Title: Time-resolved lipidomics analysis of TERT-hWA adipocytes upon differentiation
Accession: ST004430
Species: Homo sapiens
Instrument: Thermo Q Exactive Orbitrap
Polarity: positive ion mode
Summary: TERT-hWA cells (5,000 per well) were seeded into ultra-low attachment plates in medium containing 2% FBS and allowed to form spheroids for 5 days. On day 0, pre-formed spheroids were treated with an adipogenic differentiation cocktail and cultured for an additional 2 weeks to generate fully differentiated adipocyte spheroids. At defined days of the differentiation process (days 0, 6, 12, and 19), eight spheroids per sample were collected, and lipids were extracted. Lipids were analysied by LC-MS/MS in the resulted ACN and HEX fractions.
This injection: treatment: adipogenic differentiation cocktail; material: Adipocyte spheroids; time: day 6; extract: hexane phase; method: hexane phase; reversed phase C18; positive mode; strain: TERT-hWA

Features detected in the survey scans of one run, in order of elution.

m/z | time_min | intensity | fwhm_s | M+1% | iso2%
364.2336 | 27.45 | 5.2e4 | 42 | - | -
492.4420 | 27.50 | 2.0e5 | 292 | - | -
260.1860 | 27.50 | 1.6e5 | 483 | - | -
272.1860 | 27.50 | 1.5e5 | 869 | - | -
305.2529 | 27.50 | 1.5e5 | 462 | - | -
356.2795 | 27.50 | 1.4e5 | 898 | - | -
531.4782 | 27.50 | 9.5e4 | 393 | - | -
284.2668 | 27.50 | 9.1e4 | 989 | - | -
264.9101 | 27.50 | 8.9e4 | 295 | - | -
462.1472 | 27.50 | 8.9e4 | 101 | - | -
253.2164 | 27.50 | 7.9e4 | 788 | - | -
371.1629 | 27.50 | 7.4e4 | 583 | - | -
283.2264 | 27.50 | 7.1e4 | 693 | - | -
274.1647 | 27.50 | 7.0e4 | 512 | - | -
541.4512 | 27.50 | 6.1e4 | 419 | - | -
363.2312 | 27.50 | 6.0e4 | 263 | - | -
390.8562 | 27.50 | 5.8e4 | 199 | - | -
432.2814 | 27.50 | 5.5e4 | 16 | - | -
323.1470 | 27.50 | 5.0e4 | 151 | - | -
483.8657 | 27.50 | 4.9e4 | 32 | - | -
365.3461 | 27.50 | 4.8e4 | 45 | - | -
341.7987 | 27.50 | 4.4e4 | 24 | - | -
289.9319 | 27.54 | 1.7e5 | 295 | - | -
264.2537 | 27.54 | 1.7e5 | 1082 | - | -
365.9194 | 27.54 | 9.3e4 | 199 | 80 | -
329.1577 | 27.54 | 8.0e4 | 602 | - | -
384.3474 | 27.54 | 5.7e4 | 373 | - | -
280.1756 | 27.54 | 4.8e4 | 40 | - | -
363.1721 | 27.59 | 1.4e5 | 852 | - | -
295.2270 | 27.59 | 1.0e5 | 836 | - | -
377.2690 | 27.59 | 5.6e4 | 138 | - | -
295.2633 | 27.59 | 4.4e4 | 32 | - | -
285.2427 | 27.63 | 8.3e4 | 841 | - | -
297.2792 | 27.63 | 6.2e4 | 125 | - | -
316.2121 | 27.63 | 5.8e4 | 204 | - | -
392.7960 | 27.63 | 4.8e4 | 29 | - | -
347.8905 | 27.67 | 1.3e5 | 175 | - | -
320.8716 | 27.67 | 1.2e5 | 236 | - | -
441.7886 | 27.67 | 9.2e4 | 430 | - | -
296.2073 | 27.67 | 9.1e4 | 1337 | - | -
276.2174 | 27.67 | 6.6e4 | 424 | - | -
320.2435 | 27.67 | 6.0e4 | 316 | - | -
263.0818 | 27.67 | 6.0e4 | 215 | - | -
374.3270 | 27.67 | 5.3e4 | 37 | - | -
330.2642 | 27.67 | 4.8e4 | 82 | - | -
303.2897 | 27.72 | 6.8e4 | 567 | - | -
594.6026 | 27.72 | 6.5e4 | 544 | - | -
551.5148 | 27.72 | 5.9e4 | 194 | - | -
444.8781 | 27.72 | 5.1e4 | 35 | - | -
263.9356 | 27.76 | 8.4e4 | 40 | - | -
500.2438 | 27.76 | 7.1e4 | 265 | - | -
297.1691 | 27.76 | 5.5e4 | 133 | - | -
279.1435 | 27.76 | 4.6e4 | 77 | - | -
553.1986 | 27.76 | 4.4e4 | 40 | - | -
321.2407 | 27.81 | 7.5e4 | 451 | - | -
271.2272 | 27.81 | 6.3e4 | 620 | - | -
415.8780 | 27.81 | 5.7e4 | 271 | - | -
460.3064 | 27.85 | 7.7e4 | 712 | - | -
277.2160 | 27.85 | 4.0e4 | 24 | - | -
262.9130 | 27.89 | 2.5e5 | 353 | - | -
380.2800 | 27.89 | 1.3e5 | 604 | - | -
422.3269 | 27.89 | 1.0e5 | 715 | - | -
313.1622 | 27.89 | 9.4e4 | 731 | - | -
359.8593 | 27.89 | 8.8e4 | 648 | - | -
283.8401 | 27.89 | 8.2e4 | 199 | - | -
281.8430 | 27.89 | 8.0e4 | 207 | - | -
341.1576 | 27.89 | 7.0e4 | 604 | - | -
336.9025 | 27.89 | 6.6e4 | 34 | - | -
378.8306 | 27.89 | 6.3e4 | 143 | - | -
264.8529 | 27.89 | 5.9e4 | 233 | - | -
407.8464 | 27.89 | 5.7e4 | 19 | - | -
341.3055 | 27.89 | 4.7e4 | 69 | - | -
458.8442 | 27.89 | 4.6e4 | 96 | - | -
254.8240 | 27.89 | 4.3e4 | 32 | - | -
265.2166 | 27.94 | 1.5e5 | 901 | - | -
488.3956 | 27.94 | 6.5e4 | 210 | - | -
381.3413 | 27.94 | 6.3e4 | 594 | - | -
437.3464 | 27.94 | 5.3e4 | 13 | - | -
368.2648 | 27.94 | 5.2e4 | 98 | - | -
766.5817 | 27.94 | 5.1e4 | 29 | - | -
761.2216 | 27.94 | 4.3e4 | 66 | - | -
291.2533 | 27.98 | 1.6e5 | 1155 | - | -
352.2481 | 27.98 | 1.3e5 | 610 | - | -
277.1418 | 27.98 | 9.0e4 | 388 | - | -
322.8686 | 27.98 | 9.0e4 | 220 | - | -
334.8373 | 27.98 | 7.3e4 | 441 | - | -
378.2129 | 27.98 | 6.9e4 | 510 | - | -
266.8500 | 27.98 | 5.6e4 | 154 | - | -
362.2272 | 27.98 | 5.4e4 | 98 | - | -
288.2537 | 27.98 | 5.1e4 | 42 | - | -
585.3764 | 27.98 | 4.7e4 | 210 | - | -
252.9976 | 28.03 | 1.2e5 | 569 | - | -
328.3577 | 28.03 | 1.1e5 | 1310 | - | -
283.1901 | 28.03 | 6.6e4 | 612 | - | -
432.2816 | 28.03 | 4.7e4 | 13 | - | -
383.3315 | 28.03 | 4.3e4 | 24 | - | -
291.8717 | 28.07 | 7.5e4 | 553 | - | -
544.4581 | 28.07 | 4.0e4 | 13 | - | -
555.4665 | 28.11 | 5.6e4 | 58 | - | -
548.8766 | 28.11 | 5.1e4 | 34 | - | -
291.1944 | 28.11 | 4.8e4 | 58 | - | -
343.1733 | 28.11 | 4.6e4 | 16 | - | -
290.9527 | 28.11 | 4.2e4 | 24 | - | -
293.1365 | 28.11 | 3.7e4 | 21 | - | -
386.9191 | 28.16 | 9.1e4 | 249 | - | -
334.1864 | 28.16 | 6.3e4 | 388 | - | -
434.7808 | 28.16 | 6.0e4 | 170 | - | -
450.3584 | 28.20 | 1.2e5 | 602 | - | -
470.2465 | 28.20 | 8.4e4 | 604 | - | -
504.3484 | 28.20 | 8.2e4 | 265 | - | -
562.5207 | 28.20 | 8.1e4 | 474 | - | -
273.1850 | 28.25 | 2.4e5 | 788 | - | -
255.1595 | 28.25 | 1.9e5 | 725 | - | -
267.2320 | 28.25 | 6.1e4 | 569 | - | -
343.1316 | 28.25 | 4.4e4 | 32 | - | -
539.1646 | 28.25 | 4.2e4 | 32 | - | -
318.1913 | 28.29 | 9.5e4 | 542 | - | -
389.3465 | 28.34 | 6.8e4 | 581 | - | -
308.2072 | 28.34 | 6.7e4 | 403 | - | -
422.2904 | 28.34 | 6.1e4 | 357 | - | -
271.1897 | 28.34 | 5.7e4 | 196 | - | -
701.2556 | 28.34 | 5.3e4 | 24 | - | -
389.1122 | 28.34 | 5.1e4 | 27 | - | -
529.4624 | 28.34 | 5.1e4 | 21 | - | -
369.1892 | 28.34 | 4.5e4 | 24 | - | -
251.2006 | 28.38 | 1.5e5 | 812 | - | -
299.2584 | 28.38 | 9.4e4 | 763 | - | -
493.4451 | 28.38 | 6.9e4 | 252 | - | -
315.1498 | 28.38 | 6.0e4 | 475 | - | -
498.4007 | 28.38 | 6.0e4 | 199 | - | -
464.2928 | 28.38 | 5.8e4 | 117 | - | -
320.2071 | 28.38 | 4.6e4 | 21 | - | -
328.0818 | 28.42 | 1.9e5 | 807 | - | -
332.3315 | 28.42 | 5.4e4 | 90 | - | -
251.0005 | 28.47 | 1.6e5 | 723 | - | -
321.2057 | 28.47 | 5.8e4 | 531 | - | -
379.2529 | 28.47 | 5.6e4 | 159 | - | -
293.8688 | 28.47 | 4.8e4 | 109 | - | -
479.3936 | 28.51 | 8.9e4 | 607 | - | -
646.4604 | 28.51 | 7.6e4 | 604 | - | -
563.8224 | 28.51 | 5.1e4 | 19 | - | -
279.1798 | 28.60 | 1.1e5 | 1008 | - | -
456.8474 | 28.60 | 7.9e4 | 401 | - | -
615.4883 | 28.60 | 7.4e4 | 631 | - | -
463.1315 | 28.60 | 5.4e4 | 56 | - | -
832.2417 | 28.60 | 4.9e4 | 103 | - | -
355.2821 | 28.60 | 4.5e4 | 21 | - | -
305.1723 | 28.60 | 4.3e4 | 42 | - | -
283.1756 | 28.64 | 5.9e4 | 173 | - | -
702.5372 | 28.64 | 5.2e4 | 21 | - | -
309.1314 | 28.64 | 4.9e4 | 191 | - | -
353.2301 | 28.64 | 4.6e4 | 40 | - | -
439.8727 | 28.64 | 4.1e4 | 13 | - | -
766.5820 | 28.64 | 4.0e4 | 29 | - | -
366.2643 | 28.69 | 1.0e5 | 820 | - | -
332.9994 | 28.69 | 8.2e4 | 553 | - | -
638.6571 | 28.69 | 7.0e4 | 575 | - | -
257.1750 | 28.69 | 6.0e4 | 223 | - | -
272.2225 | 28.69 | 5.1e4 | 114 | - | -
287.1474 | 28.69 | 4.6e4 | 21 | - | -
300.2537 | 28.69 | 3.9e4 | 24 | - | -
750.5596 | 28.73 | 1.1e5 | 962 | - | -
628.5001 | 28.73 | 7.8e4 | 944 | - | -
402.3582 | 28.73 | 5.2e4 | 85 | - | -
577.5392 | 28.73 | 4.9e4 | 21 | - | -
256.8210 | 28.73 | 4.7e4 | 19 | - | -
386.2823 | 28.73 | 4.5e4 | 29 | - | -
527.4356 | 28.78 | 1.1e5 | 1096 | - | -
285.1313 | 28.78 | 1.0e5 | 537 | - | -
293.1363 | 28.78 | 4.9e4 | 29 | - | -
301.9884 | 28.78 | 3.8e4 | 27 | - | -
338.2692 | 28.82 | 1.2e5 | 470 | - | -
261.2428 | 28.82 | 1.1e5 | 844 | - | -
293.2098 | 28.82 | 6.8e4 | 645 | - | -
483.8656 | 28.82 | 4.9e4 | 64 | - | -
335.2215 | 28.87 | 1.1e5 | 725 | - | -
415.3168 | 28.87 | 6.0e4 | 226 | - | -
311.2947 | 28.87 | 5.7e4 | 143 | - | -
297.2792 | 28.87 | 5.4e4 | 207 | - | -
295.2632 | 28.87 | 4.9e4 | 37 | - | -
310.2002 | 28.87 | 4.3e4 | 45 | - | -
265.1802 | 28.91 | 1.0e5 | 666 | - | -
497.4251 | 28.91 | 7.3e4 | 1013 | - | -
361.8564 | 28.91 | 5.4e4 | 151 | - | -
303.9852 | 28.91 | 5.0e4 | 77 | - | -
407.8464 | 28.91 | 4.3e4 | 42 | - | -
458.8442 | 28.95 | 4.7e4 | 40 | - | -
380.8274 | 28.95 | 4.3e4 | 19 | - | -
362.7594 | 29.00 | 6.6e4 | 249 | - | -
304.1758 | 29.00 | 5.9e4 | 173 | - | -
320.2071 | 29.00 | 5.2e4 | 16 | - | -
353.2667 | 29.00 | 4.1e4 | 29 | - | -
286.2017 | 29.04 | 5.7e4 | 204 | - | -
485.3596 | 29.04 | 5.5e4 | 69 | - | -
736.5434 | 29.04 | 5.3e4 | 21 | - | -
281.2477 | 29.09 | 1.2e5 | 973 | - | -
701.2555 | 29.09 | 4.5e4 | 34 | - | -
267.2687 | 29.09 | 4.5e4 | 80 | - | -
317.1361 | 29.13 | 4.2e4 | 29 | - | -
336.2021 | 29.18 | 5.7e4 | 356 | - | -
